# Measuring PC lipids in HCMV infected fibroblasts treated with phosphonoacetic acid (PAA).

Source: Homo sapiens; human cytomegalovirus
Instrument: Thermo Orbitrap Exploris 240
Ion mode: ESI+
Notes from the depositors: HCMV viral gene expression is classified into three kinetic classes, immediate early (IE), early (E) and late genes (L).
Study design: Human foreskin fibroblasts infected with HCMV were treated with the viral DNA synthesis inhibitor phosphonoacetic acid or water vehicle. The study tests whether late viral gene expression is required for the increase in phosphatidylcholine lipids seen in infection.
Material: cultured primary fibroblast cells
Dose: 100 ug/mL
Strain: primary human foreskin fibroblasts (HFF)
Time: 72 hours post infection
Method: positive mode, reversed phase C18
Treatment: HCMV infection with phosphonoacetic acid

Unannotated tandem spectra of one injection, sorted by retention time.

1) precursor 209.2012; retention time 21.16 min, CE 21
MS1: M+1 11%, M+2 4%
149.023 4
167.034 1
209.201 100

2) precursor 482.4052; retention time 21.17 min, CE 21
89.060 5
158.964 4
283.176 11
318.792 23
319.799 7
363.790 100
364.791 14
381.800 39
388.784 4
422.839 41
422.870 4
423.844 15
440.847 4
482.406 14

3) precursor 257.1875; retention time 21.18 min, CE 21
110.973 1
195.013 3
196.005 1
200.962 1
257.188 100

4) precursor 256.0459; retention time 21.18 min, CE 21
88.076 7
125.107 8
194.009 58
256.046 100

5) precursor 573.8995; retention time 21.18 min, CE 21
126.885 83
369.411 100
407.460 81
546.681 96

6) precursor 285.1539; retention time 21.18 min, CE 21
57.019 8
73.980 8
82.093 8
113.013 8
116.966 45
159.013 67
199.044 12
200.091 7
201.060 57
202.067 9
229.024 8
241.092 27
243.107 91
285.154 100

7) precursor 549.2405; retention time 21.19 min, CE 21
102.127 100
234.195 94
256.843 82
289.095 84
372.909 77

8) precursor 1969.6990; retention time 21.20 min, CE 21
419.104 86
462.874 89
643.908 82
865.010 100
989.758 98
1576.477 91
1914.055 95

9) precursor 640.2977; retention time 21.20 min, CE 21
102.128 100
103.131 26
125.923 22
186.085 19
196.168 21
430.275 22
482.899 21
551.336 23

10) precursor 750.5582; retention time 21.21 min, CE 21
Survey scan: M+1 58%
88.112 100
750.558 50

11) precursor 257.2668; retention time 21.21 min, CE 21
130.982 1
175.014 1
195.013 3
196.005 1
212.201 1
257.267 100

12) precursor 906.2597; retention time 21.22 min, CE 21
225.883 15
355.071 22
359.029 18
467.445 17
646.322 17
790.285 16
906.260 100

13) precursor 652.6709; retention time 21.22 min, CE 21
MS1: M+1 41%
88.112 100
89.116 16
99.039 15
117.949 15
158.964 19
171.827 16
287.801 15
624.966 15

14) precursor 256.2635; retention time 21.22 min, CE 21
194.009 6
256.263 100

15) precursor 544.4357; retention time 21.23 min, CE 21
154.159 45
192.780 51
193.932 54
227.083 100
402.025 50
519.819 44

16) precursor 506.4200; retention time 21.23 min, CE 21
66.884 65
88.112 69
101.086 62
102.128 91
104.031 78
114.890 69
116.107 100
368.437 63

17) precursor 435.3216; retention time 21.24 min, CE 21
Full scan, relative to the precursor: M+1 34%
99.860 32
110.074 33
243.818 32
351.101 35
412.333 36
435.325 100

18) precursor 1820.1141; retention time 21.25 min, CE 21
398.901 73
1128.020 100
1340.227 89
1347.083 81

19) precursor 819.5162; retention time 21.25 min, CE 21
124.011 68
156.175 100
169.198 78
349.174 77

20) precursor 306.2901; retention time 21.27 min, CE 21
112.953 8
140.108 8
144.130 7
306.291 100

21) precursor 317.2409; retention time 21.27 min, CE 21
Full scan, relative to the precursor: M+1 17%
50.456 7
58.134 8
77.518 9
80.623 8
90.077 8
102.128 100
126.787 8
149.511 7
172.702 9
174.718 7

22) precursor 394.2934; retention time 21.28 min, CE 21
89.059 50
113.008 44
116.931 42
149.024 43
150.027 72
195.123 50
209.117 100
237.074 40
246.924 40
394.299 74

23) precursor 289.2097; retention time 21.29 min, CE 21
78.091 11
88.007 11
88.112 100
142.912 11

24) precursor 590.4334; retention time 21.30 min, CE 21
101.038 13
102.128 100
104.144 16
279.741 15
330.844 16
526.594 13
541.082 15
590.432 32

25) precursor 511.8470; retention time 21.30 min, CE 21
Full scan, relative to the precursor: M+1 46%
56.927 77
89.060 100
134.134 73
209.218 78
327.201 88
350.659 88
464.336 78

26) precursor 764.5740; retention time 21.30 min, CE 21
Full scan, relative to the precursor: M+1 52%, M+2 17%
102.128 100
764.574 33

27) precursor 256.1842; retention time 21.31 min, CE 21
125.107 1
194.009 4
256.184 100

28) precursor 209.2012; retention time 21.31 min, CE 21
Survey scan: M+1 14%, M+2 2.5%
149.023 4
167.034 1
209.201 100

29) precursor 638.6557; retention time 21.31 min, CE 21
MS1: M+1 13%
102.128 100
103.131 18
143.904 10
538.542 14
540.238 12
578.903 12
625.087 12
628.477 11

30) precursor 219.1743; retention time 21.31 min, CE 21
59.069 3
62.550 2
64.310 2
66.727 2
67.655 2
70.418 2
77.256 2
85.355 2
117.357 2
146.587 2
219.174 100

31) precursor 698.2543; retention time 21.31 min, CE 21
102.128 28
114.033 17
148.007 15
149.045 20
221.085 30
225.043 22
239.095 37
253.275 15
263.003 15
281.052 18
295.102 21
299.062 17
637.128 18
698.255 100

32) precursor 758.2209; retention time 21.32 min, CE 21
149.045 9
221.084 9
225.043 6
227.963 3
239.094 6
281.051 12
299.062 30
341.018 8
355.070 16
359.028 12
415.036 14
429.089 18
503.107 12
758.221 100

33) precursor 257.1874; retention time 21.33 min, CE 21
119.093 1
195.012 2
196.005 1
255.053 1
257.188 100

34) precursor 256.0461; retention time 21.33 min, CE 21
125.107 9
194.009 63
256.046 100

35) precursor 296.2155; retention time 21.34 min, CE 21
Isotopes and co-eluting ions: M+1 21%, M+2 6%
90.977 2
125.107 22
207.186 45
296.216 100

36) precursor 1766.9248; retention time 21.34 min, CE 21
156.776 87
260.396 83
281.207 85
343.309 80
350.478 80
501.364 86
1257.187 100

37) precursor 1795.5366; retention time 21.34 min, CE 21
264.753 73
275.870 74
474.040 94
561.141 80
627.439 82
1051.546 89
1342.801 100

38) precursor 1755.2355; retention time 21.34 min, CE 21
183.728 82
336.417 94
349.656 90
465.754 92
581.854 99
681.278 93
1027.235 100
1062.626 91

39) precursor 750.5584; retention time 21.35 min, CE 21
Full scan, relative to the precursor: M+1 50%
88.112 100
750.558 51

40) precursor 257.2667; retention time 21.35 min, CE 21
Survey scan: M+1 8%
91.107 1
172.018 1
194.009 1
195.012 2
257.267 100

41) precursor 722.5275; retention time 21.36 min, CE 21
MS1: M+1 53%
115.103 3
220.745 3
495.268 6
495.314 3
551.327 21
601.246 3
607.391 31
663.454 39
722.526 100

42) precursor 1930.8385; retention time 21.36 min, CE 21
202.066 100
213.723 49
370.936 52
381.534 43
471.850 48
479.606 55
861.485 50
1195.701 69
1504.726 60

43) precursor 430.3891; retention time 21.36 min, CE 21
60.046 7
60.081 22
64.978 14
98.984 13
108.077 7
133.945 7
158.964 100
239.941 8
360.029 8
406.764 7
430.387 15

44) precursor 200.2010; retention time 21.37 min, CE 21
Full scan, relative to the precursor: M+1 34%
140.143 34
168.175 1
200.201 100

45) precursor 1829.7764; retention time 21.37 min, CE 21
162.488 98
176.380 86
198.070 93
231.309 95
280.345 84
882.145 100

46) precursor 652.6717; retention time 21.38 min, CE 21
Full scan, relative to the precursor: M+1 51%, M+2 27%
82.028 6
83.888 6
88.112 100
187.179 8
246.914 7
265.744 6
296.220 7
518.242 7
564.564 7
647.400 8
652.674 38

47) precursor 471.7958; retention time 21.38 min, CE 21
57.037 82
102.128 100
370.364 87
416.322 72
448.745 74

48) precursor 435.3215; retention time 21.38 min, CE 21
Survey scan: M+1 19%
89.883 23
108.923 22
131.108 24
207.017 19
435.326 100

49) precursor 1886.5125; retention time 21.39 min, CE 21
246.085 90
452.854 100
483.146 94

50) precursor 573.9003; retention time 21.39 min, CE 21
138.861 100
155.948 98
190.828 90
246.205 98
396.468 95

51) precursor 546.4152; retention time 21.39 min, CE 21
59.991 27
67.031 27
96.872 28
156.138 100
187.932 32
273.175 30
361.390 35
473.965 39
531.317 34

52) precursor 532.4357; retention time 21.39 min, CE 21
65.895 19
76.985 19
142.117 19
142.123 100
283.861 18
501.809 18

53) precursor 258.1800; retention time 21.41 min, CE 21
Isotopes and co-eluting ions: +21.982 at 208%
64.976 3
68.938 3
92.922 3
119.983 3
122.854 3
125.961 3
189.118 3
196.005 6
198.185 3
228.070 3
258.179 100

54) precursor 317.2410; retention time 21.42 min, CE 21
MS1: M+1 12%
83.980 8
102.128 100
115.071 8
147.157 8
148.936 8
177.907 7
224.152 8

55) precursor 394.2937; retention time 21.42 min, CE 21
57.070 46
71.085 88
87.880 52
150.026 87
175.865 55
195.122 56
202.090 80
209.117 100

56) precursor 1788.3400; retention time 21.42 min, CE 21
164.829 83
168.383 90
191.861 77
240.821 92
316.040 85
331.326 96
361.860 88
371.864 96
402.939 79
793.140 100
1007.671 86
1368.848 100

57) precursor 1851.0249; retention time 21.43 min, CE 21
203.285 86
241.438 87
290.352 76
371.878 75
401.010 94
411.803 88
589.934 88
1168.210 100

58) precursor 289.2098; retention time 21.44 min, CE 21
84.904 11
88.112 100
91.005 10
101.019 12
126.138 10
242.268 11

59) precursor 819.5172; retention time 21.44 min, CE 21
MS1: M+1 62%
156.175 100
170.808 70
297.810 69
298.697 87
344.139 73
354.995 67
518.193 68
524.598 67
683.035 79

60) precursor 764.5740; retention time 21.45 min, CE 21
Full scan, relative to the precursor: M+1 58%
102.128 100
764.574 38
